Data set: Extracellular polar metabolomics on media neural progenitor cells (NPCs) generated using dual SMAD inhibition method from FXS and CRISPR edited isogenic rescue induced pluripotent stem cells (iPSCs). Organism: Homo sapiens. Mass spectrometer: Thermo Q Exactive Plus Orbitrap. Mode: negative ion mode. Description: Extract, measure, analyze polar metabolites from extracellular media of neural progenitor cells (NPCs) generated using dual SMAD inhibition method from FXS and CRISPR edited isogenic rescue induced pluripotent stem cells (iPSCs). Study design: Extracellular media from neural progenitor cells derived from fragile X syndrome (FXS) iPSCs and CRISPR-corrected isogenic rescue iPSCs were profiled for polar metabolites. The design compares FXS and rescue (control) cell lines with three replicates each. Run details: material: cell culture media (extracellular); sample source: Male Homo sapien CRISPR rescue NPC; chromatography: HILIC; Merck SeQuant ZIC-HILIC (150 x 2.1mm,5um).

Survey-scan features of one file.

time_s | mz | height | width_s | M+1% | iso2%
480 | 88.039 | 6.9e6 | 11 | 3 | -
480 | 128.034 | 5.0e6 | 17 | - | -
480 | 119.034 | 2.0e6 | 21 | - | -
480 | 145.051 | 1.7e6 | 9 | - | -
480 | 118.040 | 1.3e6 | 6 | - | -
480 | 95.012 | 1.1e6 | 9 | - | -
480 | 130.040 | 9.8e5 | 7 | - | -
480 | 90.008 | 9.7e5 | 9 | - | -
480 | 157.051 | 9.7e5 | 7 | - | -
480 | 171.067 | 9.4e5 | 7 | - | -
480 | 91.029 | 9.2e5 | 11 | - | -
482 | 179.055 | 7.9e6 | 20 | 7 | -
482 | 237.091 | 4.3e6 | 16 | 8 | -
482 | 75.007 | 2.1e6 | 10 | - | -
482 | 87.007 | 2.1e6 | 7 | 4 | -
482 | 401.076 | 1.1e6 | 12 | 16 | 3
482 | 237.124 | 9.5e5 | 24 | 16 | -
482 | 165.039 | 9.1e5 | 17 | - | -
482 | 368.108 | 3.5e6 | 14 | 24 | 4
483 | 113.023 | 1.5e7 | 24 | 6 | 1
483 | 71.012 | 8.9e6 | 16 | - | -
483 | 85.028 | 5.1e6 | 24 | 5 | -
483 | 143.034 | 3.9e6 | 10 | 7 | -
483 | 547.169 | 2.0e6 | 12 | 21 | 6
483 | 73.028 | 1.2e6 | 23 | - | -
485 | 367.105 | 2.6e7 | 15 | - | -
485 | 161.045 | 1.7e7 | 38 | 7 | -
485 | 89.023 | 1.1e7 | 10 | - | -
485 | 101.023 | 9.4e6 | 27 | 4 | 2
485 | 366.109 | 6.2e6 | 14 | - | -
485 | 131.034 | 4.1e6 | 24 | 5 | -
485 | 125.023 | 3.7e6 | 7 | - | -
485 | 192.087 | 1.5e6 | 20 | 11 | -
485 | 97.028 | 1.3e6 | 6 | - | -
485 | 72.992 | 9.0e5 | 21 | - | -
485 | 145.051 | 8.4e5 | 4 | - | -
485 | 445.083 | 8.4e5 | 11 | 16 | -
486 | 361.007 | 9.8e5 | 20 | 15 | 7
486 | 187.072 | 9.7e5 | 13 | - | -
488 | 145.054 | 1.6e6 | 7 | - | -
488 | 82.028 | 1.3e6 | 7 | - | -
488 | 325.125 | 1.3e7 | 12 | 12 | 2
488 | 367.082 | 1.1e6 | 10 | 15 | -
489 | 107.035 | 3.2e6 | 4 | - | -
489 | 145.051 | 1.1e6 | 6 | - | -
489 | 91.029 | 8.5e5 | 8 | - | -
489 | 307.115 | 1.6e6 | 11 | 18 | 3
490 | 313.113 | 2.6e6 | 18 | 11 | -
490 | 145.066 | 1.8e6 | 14 | - | -
490 | 165.018 | 9.2e5 | 14 | - | -
492 | 290.088 | 2.0e6 | 12 | 15 | 2
492 | 96.976 | 9.1e5 | 6 | - | -
493 | 145.061 | 3.0e8 | 16 | 6 | 1
493 | 127.050 | 2.9e7 | 16 | 5 | -
493 | 124.006 | 1.3e7 | 14 | 3 | 5
493 | 109.039 | 3.2e6 | 21 | - | -
493 | 101.071 | 1.8e6 | 14 | - | -
493 | 125.034 | 1.3e6 | 16 | - | -
495 | 128.034 | 2.9e7 | 16 | 6 | -
495 | 107.035 | 3.5e6 | 6 | - | -
495 | 146.058 | 2.3e6 | 16 | 5 | -
495 | 82.028 | 2.2e6 | 13 | 8 | -
495 | 167.043 | 8.8e5 | 20 | - | -
496 | 145.067 | 1.8e6 | 13 | 15 | -
496 | 124.039 | 1.1e6 | 57 | - | -
497 | 134.046 | 1.1e7 | 25 | 6 | -
497 | 125.023 | 2.9e6 | 8 | - | -
497 | 466.124 | 2.2e6 | 11 | 16 | -
497 | 319.027 | 1.7e6 | 23 | - | -
497 | 121.051 | 9.1e5 | 16 | - | -
500 | 487.178 | 1.3e7 | 11 | 19 | 4
500 | 131.045 | 1.2e7 | 13 | 4 | -
500 | 113.034 | 2.2e6 | 13 | 5 | -
500 | 114.018 | 1.1e6 | 11 | - | -
502 | 107.035 | 4.6e6 | 6 | - | -
502 | 145.052 | 1.9e6 | 16 | - | -
502 | 83.024 | 1.7e6 | 17 | - | -
502 | 122.035 | 1.0e6 | 26 | - | -
502 | 92.024 | 9.9e5 | 26 | - | -
502 | 121.040 | 9.6e5 | 145 | - | -
502 | 148.050 | 9.4e5 | 26 | - | -
503 | 341.109 | 4.0e6 | 12 | 14 | -
503 | 473.163 | 2.8e6 | 9 | 18 | 5
505 | 89.023 | 3.8e6 | 55 | - | -
505 | 154.946 | 1.7e6 | 6 | - | -
506 | 134.046 | 1.1e7 | 24 | - | -
506 | 161.045 | 8.8e6 | 340 | - | -
506 | 145.051 | 1.6e6 | 14 | - | -
506 | 377.086 | 1.4e6 | 13 | 14 | 33
506 | 117.018 | 1.3e6 | 14 | - | -
509 | 94.979 | 2.1e7 | 7 | - | -
512 | 104.034 | 1.2e7 | 6 | - | -
515 | 278.001 | 1.6e6 | 13 | - | -
516 | 76.969 | 5.8e6 | 10 | - | -
516 | 117.018 | 1.2e6 | 6 | - | -
517 | 74.023 | 6.0e6 | 13 | 2 | -
517 | 101.023 | 1.6e6 | 4 | - | -
520 | 146.045 | 4.6e7 | 13 | 5 | -
520 | 76.969 | 6.1e6 | 7 | - | -
520 | 102.055 | 5.6e6 | 11 | 4 | -
